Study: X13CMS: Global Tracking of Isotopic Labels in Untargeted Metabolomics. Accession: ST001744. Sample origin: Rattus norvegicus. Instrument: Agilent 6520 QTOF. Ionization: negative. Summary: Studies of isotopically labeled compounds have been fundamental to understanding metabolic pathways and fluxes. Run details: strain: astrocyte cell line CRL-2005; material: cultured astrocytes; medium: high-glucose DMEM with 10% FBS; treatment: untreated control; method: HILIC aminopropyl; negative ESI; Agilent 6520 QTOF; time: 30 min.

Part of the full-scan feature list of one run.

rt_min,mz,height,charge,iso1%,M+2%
17.18,1370.946,2.6e3,-,-,-
17.18,1428.945,2.5e3,-,-,-
17.18,719.977,2.5e3,-,-,-
17.19,370.014,8.0e3,-,-,-
17.19,755.996,5.2e3,-,-,-
17.19,181.965,4.4e3,-,-,-
17.19,803.969,3.4e3,-,-,-
17.19,1072.989,3.0e3,-,-,-
17.19,943.978,2.9e3,-,-,-
17.19,774.486,2.9e3,-,-,-
17.19,1037.458,2.8e3,-,-,-
17.21,943.997,3.4e3,-,-,-
17.21,1119.947,3.0e3,-,-,-
17.21,1247.941,2.7e3,-,-,-
17.21,1094.924,2.6e3,-,-,-
17.21,1219.936,2.6e3,-,-,-
17.23,1206.990,3.7e3,-,-,-
17.23,1271.942,3.3e3,1,81,-
17.23,925.468,2.7e3,-,-,-
17.23,1207.940,2.4e3,-,-,-
17.24,616.020,8.4e3,-,-,-
17.24,79.958,4.2e3,-,-,-
17.24,996.456,3.1e3,-,-,-
17.26,452.016,8.4e3,-,-,-
17.26,955.460,3.2e3,-,-,-
17.26,1353.937,2.9e3,-,-,-
17.26,509.986,2.8e3,-,-,-
17.26,352.159,2.8e3,-,-,-
17.26,1446.937,2.8e3,-,-,-
17.26,1340.928,2.7e3,-,-,-
17.27,885.977,3.9e3,-,-,-
17.27,1410.897,2.6e3,-,-,-
17.27,1246.917,2.5e3,-,-,-
17.29,534.019,8.1e3,-,-,-
17.29,698.020,7.9e3,-,-,-
17.29,780.019,7.5e3,-,-,-
17.29,530.040,6.5e3,-,-,-
17.29,1288.945,3.1e3,-,-,-
17.29,1464.927,2.9e3,-,-,-
17.29,1393.923,2.8e3,-,-,-
17.29,1423.902,2.4e3,-,-,-
17.30,673.981,4.4e3,-,-,-
17.30,1404.943,2.7e3,-,-,-
17.30,1277.949,2.6e3,-,-,-
17.30,1023.952,2.5e3,-,-,-
17.32,656.991,1.1e4,-,-,-
17.32,288.012,5.1e3,-,-,-
17.32,1311.922,3.3e3,-,-,-
17.32,873.459,2.8e3,-,-,-
17.32,494.185,2.7e3,-,-,-
17.32,1178.917,2.4e3,-,-,-
17.32,1435.918,2.4e3,-,-,-
17.32,1487.921,2.4e3,-,-,-
17.34,858.013,3.2e3,-,-,-
17.34,1452.897,2.6e3,-,-,-
17.35,1194.946,2.9e3,-,-,-
17.35,962.976,2.8e3,-,-,-
17.35,859.946,2.7e3,-,-,-
17.35,669.982,2.7e3,-,-,-
17.35,1298.932,2.6e3,-,-,-
17.37,1025.947,3.5e3,-,-,-
17.37,1049.968,3.4e3,-,-,-
17.37,412.181,3.1e3,-,-,-
17.37,1083.977,2.7e3,-,-,-
17.37,1340.898,2.7e3,1,97,-
17.37,1295.941,2.6e3,-,-,-
17.38,955.943,3.9e3,-,-,-
17.38,1001.988,3.5e3,-,-,-
17.38,751.973,3.1e3,-,-,-
17.38,1405.918,2.9e3,-,-,-
17.38,1310.922,2.6e3,-,-,-
17.40,880.989,3.4e3,-,-,-
17.40,1288.926,3.4e3,1,75,-
17.40,844.463,3.1e3,-,-,-
17.40,997.946,3.0e3,-,-,-
17.40,785.982,2.7e3,-,-,-
17.40,815.482,2.5e3,-,-,-
17.40,1422.915,2.5e3,-,-,-
17.40,1107.431,2.5e3,-,-,-
17.41,867.988,3.4e3,-,-,-
17.41,943.964,3.2e3,-,-,-
17.41,1189.941,3.0e3,-,-,-
17.41,591.981,3.0e3,-,-,-
17.41,1223.950,2.8e3,-,-,-
17.41,1146.929,2.5e3,-,-,-
17.41,1334.930,2.5e3,-,-,-
17.43,1078.950,5.8e3,-,-,-
17.43,1242.931,4.2e3,-,-,-
17.43,1037.931,3.3e3,-,-,-
17.43,832.446,3.2e3,-,-,-
17.44,1148.950,3.5e3,-,-,-
17.44,1383.912,2.8e3,-,-,-
17.44,1359.905,2.4e3,-,-,-
17.46,731.969,3.9e3,-,-,-
17.46,884.468,3.0e3,-,-,-
17.46,1298.903,2.6e3,1,128,-
17.46,973.912,2.5e3,-,-,-
17.46,838.974,2.4e3,-,-,-
17.48,761.961,4.9e3,-,-,-
17.48,778.926,3.8e3,-,-,-
17.48,1229.922,3.7e3,-,-,-
17.48,1030.962,3.2e3,1,73,-
17.48,815.962,2.5e3,-,-,-
17.49,953.954,4.0e3,-,-,-
17.49,1270.921,3.4e3,-,-,-
17.49,1172.939,2.7e3,-,-,-
17.49,1083.961,2.7e3,-,-,-
17.49,916.939,2.5e3,-,-,-
17.49,1161.947,2.5e3,-,-,-
17.51,1188.929,3.4e3,-,-,-
17.51,1049.465,3.1e3,2,93,-
17.51,802.464,2.5e3,-,-,-
17.51,1276.912,2.5e3,-,-,-
17.51,1301.902,2.5e3,-,-,-
17.52,574.989,8.6e3,-,-,-
17.52,1218.903,4.2e3,-,-,-
17.52,1199.946,3.0e3,-,-,-
17.52,1329.891,2.8e3,-,-,-
17.52,1079.950,2.7e3,-,-,-
17.52,1281.915,2.7e3,-,-,-
17.52,1252.915,2.6e3,-,-,-
17.52,1257.915,2.5e3,1,123,-
17.52,1160.442,2.5e3,-,-,-
17.54,1147.927,3.9e3,-,-,-
17.54,732.977,3.6e3,-,-,-
17.54,1194.912,2.9e3,-,-,-
17.54,1064.927,2.8e3,-,-,-
17.54,897.966,2.7e3,-,-,-
17.54,891.918,2.5e3,-,-,-
17.55,1134.909,3.5e3,-,-,-
17.55,857.999,3.4e3,-,-,-
17.55,1276.887,3.3e3,-,-,-
17.55,762.956,2.6e3,-,-,-
17.55,657.991,2.4e3,-,-,-
17.57,492.987,5.4e3,-,-,-
17.57,1189.919,3.1e3,-,-,-
17.57,1176.904,3.1e3,-,-,-
17.57,1253.932,3.1e3,-,-,-
17.57,1341.896,2.7e3,-,-,-
17.59,427.017,8.6e3,-,-,-
17.59,1300.908,3.9e3,-,-,-
17.59,1241.927,3.8e3,-,-,-
17.59,1106.926,3.7e3,-,-,-
17.59,1382.911,3.4e3,-,-,-
17.59,914.444,3.1e3,-,-,-
17.59,1071.964,2.6e3,-,-,-
17.60,774.988,1.4e4,-,-,-
17.60,801.974,5.3e3,-,-,-
17.60,1024.928,4.1e3,2,63,-
17.60,1288.896,3.2e3,-,-,-
17.60,873.444,2.9e3,-,-,-
17.60,1328.890,2.6e3,-,-,-
17.62,913.948,7.3e3,-,-,-
17.62,954.945,5.7e3,-,-,-
17.62,962.009,4.1e3,-,-,-
17.62,1312.924,3.5e3,-,-,-
17.62,1030.864,3.2e3,-,-,-
17.62,973.919,2.8e3,-,-,-
17.62,903.966,2.7e3,-,-,-
17.62,1211.932,2.5e3,-,-,-
17.63,996.948,7.4e3,-,-,-
17.63,1095.900,3.1e3,-,-,-
17.63,1246.886,3.1e3,-,-,-
17.63,1205.896,2.5e3,-,-,-
17.63,1422.889,2.5e3,-,-,-
17.65,790.939,5.9e3,-,-,-
17.65,447.983,4.7e3,-,-,-
17.65,983.922,4.6e3,-,-,-
17.65,789.941,4.5e3,-,-,-
17.65,943.939,3.7e3,-,-,-
17.65,1135.905,3.6e3,-,-,-
17.65,849.911,2.7e3,-,-,-
17.65,785.960,2.6e3,-,-,-
17.65,1207.905,2.4e3,-,-,-
17.66,99.006,1.0e4,-,-,-
17.66,509.020,6.9e3,-,-,-
17.66,1101.965,3.8e3,-,-,-
17.66,1013.905,3.6e3,-,-,-
17.66,1124.964,3.6e3,-,-,-
17.66,1107.934,3.2e3,-,-,-
17.66,1370.904,2.9e3,-,-,-
17.66,843.466,2.9e3,-,-,-
17.66,702.968,2.5e3,-,-,-
17.66,1170.915,2.5e3,-,-,-
17.68,802.966,6.0e3,-,-,-
17.68,873.938,3.8e3,-,-,-
17.68,861.938,3.8e3,-,-,-
17.68,833.950,3.8e3,-,-,-
17.68,1217.907,3.5e3,-,-,-
17.68,948.989,3.4e3,-,-,-
17.68,1177.896,2.8e3,-,-,-
17.70,995.949,6.3e3,-,-,-
17.70,720.961,3.8e3,-,-,-
17.70,844.970,3.6e3,-,-,-
17.70,1183.950,2.8e3,-,-,-
17.70,1060.951,2.8e3,-,-,-
17.70,1440.868,2.6e3,-,-,-
17.70,962.963,2.5e3,-,-,-
17.71,970.907,5.9e3,-,-,-
17.71,871.945,4.6e3,-,-,-
17.71,731.961,3.9e3,-,-,-
17.71,1200.924,3.0e3,-,-,-
17.71,1381.903,2.8e3,-,-,-
17.71,736.920,2.5e3,-,-,-
17.71,1330.886,2.5e3,-,-,-
17.73,719.964,3.4e3,-,-,-
17.73,1023.929,3.2e3,-,-,-
17.73,1094.906,3.2e3,2,66,-
17.73,762.945,3.0e3,-,-,-
17.73,1164.897,2.7e3,-,-,-
17.73,955.442,2.7e3,-,-,-
17.73,762.460,2.4e3,-,-,-
17.74,611.987,5.0e3,-,-,-
17.74,1136.904,4.8e3,-,-,-
17.74,612.048,3.4e3,-,-,-
17.74,1117.930,3.1e3,-,-,-
17.74,1219.904,2.8e3,-,-,-
17.74,1205.880,2.7e3,-,-,-
17.76,1065.928,4.1e3,-,-,-
17.76,791.934,3.7e3,-,-,-
17.76,1216.917,3.2e3,-,-,-
17.76,941.931,3.1e3,-,-,-
17.76,1236.875,2.6e3,-,-,-
17.76,1346.892,2.5e3,-,-,-
17.77,942.923,4.9e3,1,76,-
17.77,694.002,4.5e3,-,-,-
17.77,1206.927,3.5e3,-,-,-
17.77,803.952,3.1e3,-,-,-
17.77,1287.889,3.0e3,-,-,-
17.77,1059.943,2.8e3,-,-,-
17.77,755.954,2.8e3,-,-,-
17.77,918.893,2.5e3,-,-,-
17.77,1464.867,2.4e3,-,-,-
17.79,831.947,8.9e3,-,-,-
17.79,872.942,5.9e3,-,-,-
17.79,1042.987,5.6e3,-,-,-
17.79,708.933,3.9e3,-,-,-
17.80,912.949,1.3e4,-,-,-
17.80,1276.858,3.4e3,1,83,-
17.80,1230.899,3.3e3,-,-,-
17.80,825.978,3.3e3,-,-,-
17.80,707.933,2.9e3,-,-,-
17.80,959.893,2.8e3,-,-,-
17.80,861.424,2.7e3,-,-,-
17.80,1008.921,2.5e3,-,-,-
17.80,1110.862,2.4e3,-,-,-
17.82,345.014,1.1e4,-,-,-
17.82,982.924,3.1e3,-,-,-
17.82,1247.884,3.0e3,-,-,-
17.82,1137.903,2.7e3,-,-,-
17.84,994.953,8.8e3,-,-,-
17.84,611.992,5.2e3,-,-,-
17.84,1240.921,3.2e3,-,-,-
17.84,1358.863,3.0e3,-,-,-
17.84,1164.879,2.9e3,1,91,-
17.84,791.443,2.7e3,-,-,-
17.84,1014.893,2.4e3,-,-,-
17.85,1052.908,4.9e3,-,-,-
17.85,669.956,4.1e3,-,-,-
17.85,915.949,3.5e3,-,-,-
17.85,818.923,3.4e3,-,-,-
17.85,1235.865,3.1e3,-,-,-
17.85,1083.887,3.1e3,1,83,-
17.85,743.984,2.7e3,-,-,-
17.85,750.437,2.5e3,-,-,-
17.85,943.425,2.5e3,-,-,-
17.87,388.130,4.8e3,-,-,-
17.87,1094.896,3.4e3,-,-,-
17.87,1182.931,3.2e3,-,-,-
17.87,587.951,3.0e3,-,-,-
17.87,941.917,2.9e3,-,-,-
17.87,926.931,2.7e3,-,-,-
17.87,1193.865,2.7e3,-,-,-
17.87,1102.942,2.7e3,-,-,-
17.88,263.012,9.0e3,-,-,-
17.88,749.946,8.3e3,-,-,-
17.88,777.922,3.3e3,-,-,-
17.88,1101.953,3.2e3,-,-,-
17.88,784.973,3.1e3,-,-,-
17.88,978.955,2.9e3,-,-,-
17.90,889.910,5.5e3,-,-,-
17.90,819.918,5.3e3,-,-,-
17.90,860.925,5.2e3,1,78,-
17.90,901.922,4.9e3,-,-,-
17.90,693.993,4.4e3,-,-,-
17.90,751.959,4.2e3,-,-,-
17.90,1012.902,3.9e3,-,-,-
17.90,1158.927,3.8e3,-,-,-
17.90,752.944,3.7e3,-,-,-
17.90,775.997,3.5e3,-,-,-
17.90,961.986,3.4e3,-,-,-
17.90,844.939,3.1e3,-,-,-
17.90,1082.880,3.1e3,-,-,-
17.90,1041.878,2.8e3,-,-,-
17.90,825.962,2.6e3,-,-,-
17.90,1318.853,2.6e3,-,-,-
17.91,181.008,1.2e4,-,-,-
17.91,971.908,4.6e3,-,-,-
17.91,848.898,4.4e3,-,-,-
17.91,1053.908,4.1e3,-,-,-
17.91,900.928,3.4e3,-,-,-
17.91,283.978,2.6e3,-,-,-
17.91,847.901,2.5e3,-,-,-
17.91,1111.864,2.5e3,-,-,-
17.91,1189.896,2.4e3,-,-,-
17.93,832.945,1.3e4,-,-,-
17.93,1194.867,4.3e3,-,-,-
17.93,1124.927,3.3e3,-,-,-
17.93,953.930,3.1e3,-,-,-
17.93,1113.862,2.9e3,-,-,-
17.93,1006.947,2.8e3,-,-,-
17.93,1043.945,2.7e3,-,-,-
17.93,902.425,2.6e3,-,-,-
17.93,1153.868,2.6e3,1,90,-
17.93,1346.859,2.6e3,-,-,-
17.93,505.950,2.5e3,-,-,-
17.93,1304.844,2.4e3,-,-,-
17.93,1207.880,2.4e3,-,-,-
17.95,930.901,4.2e3,1,84,-
17.95,809.915,4.1e3,-,-,-
17.95,798.999,3.7e3,-,-,-
17.95,1000.880,3.4e3,1,91,-
17.95,1031.873,2.9e3,-,-,-
17.95,1101.935,2.6e3,-,-,-
17.96,806.904,1.1e4,-,-,-
17.96,914.945,1.0e4,-,-,-
17.96,972.904,6.9e3,-,-,-
17.96,1264.889,2.9e3,-,-,-
17.96,1123.884,2.7e3,-,-,-
17.96,1240.892,2.6e3,1,96,-
17.96,755.920,2.6e3,-,-,-
17.98,890.902,9.1e3,-,-,-
17.98,880.014,5.2e3,-,-,-
17.98,1112.861,4.1e3,-,-,-
17.98,484.977,3.7e3,-,-,-
17.98,836.886,3.4e3,-,-,-
17.98,1160.917,3.1e3,-,-,-
17.98,1300.876,2.9e3,-,-,-
17.98,783.865,2.7e3,-,-,-
17.98,1152.854,2.7e3,-,-,-
17.98,1035.914,2.7e3,-,-,-
17.98,1195.864,2.6e3,-,-,-
17.98,697.912,2.5e3,-,-,-
17.99,363.983,1.3e4,-,-,-
17.99,737.915,4.4e3,-,-,-
17.99,1234.868,2.7e3,-,-,-
17.99,1222.848,2.7e3,-,-,-
17.99,831.444,2.5e3,-,-,-
17.99,1212.863,2.4e3,-,-,-
18.01,667.945,6.2e3,-,-,-
18.01,1065.906,3.1e3,-,-,-
18.01,959.876,3.0e3,-,-,-
18.01,739.972,2.9e3,-,-,-
18.01,989.862,2.8e3,-,-,-
18.01,1071.854,2.8e3,1,90,-
18.01,896.941,2.7e3,-,-,-
18.01,949.898,2.7e3,-,-,-
18.01,885.947,2.6e3,-,-,-
18.01,907.862,2.6e3,-,-,-
18.01,1123.870,2.6e3,-,-,-
18.01,1230.876,2.5e3,-,-,-
18.02,810.900,4.6e3,-,-,-
18.02,849.898,3.8e3,1,63,-
18.02,1206.887,3.2e3,-,-,-
18.02,834.943,3.1e3,-,-,-
18.02,877.878,3.1e3,-,-,-
18.02,950.864,2.8e3,-,-,-
18.02,974.895,2.7e3,-,-,-
18.02,1287.862,2.5e3,-,-,-
18.02,1305.841,2.4e3,-,-,-
18.04,445.985,1.3e4,-,-,-
18.04,1054.905,6.0e3,1,51,-
18.04,778.925,5.3e3,-,-,-
18.04,973.907,3.2e3,-,-,-
18.04,784.981,3.1e3,-,-,-
18.05,888.905,7.6e3,-,-,-
18.05,725.903,5.2e3,-,-,-
18.05,1030.864,4.8e3,-,-,-
18.05,1042.970,4.1e3,-,-,-
18.05,859.928,3.4e3,-,-,-
18.05,918.884,3.1e3,-,-,-
18.05,1013.889,3.1e3,-,-,-
18.05,813.957,3.0e3,-,-,-
18.05,961.970,2.9e3,-,-,-
18.05,914.432,2.6e3,-,-,-
18.05,929.904,2.6e3,-,-,-
18.07,1032.861,2.9e3,-,-,-
18.07,842.820,2.9e3,-,-,-
18.07,1083.878,2.8e3,-,-,-
18.07,643.901,2.7e3,-,-,-
18.07,1182.903,2.7e3,-,-,-
18.07,1002.882,2.7e3,-,-,-
18.07,1029.867,2.6e3,-,-,-
18.09,609.990,1.2e4,-,-,-
18.09,946.866,3.3e3,1,87,-
18.09,1170.827,2.8e3,-,-,-
18.09,903.419,2.6e3,-,-,-
18.10,726.901,1.3e4,-,-,-
18.10,891.908,3.6e3,-,-,-
18.10,119.972,3.0e3,-,-,-
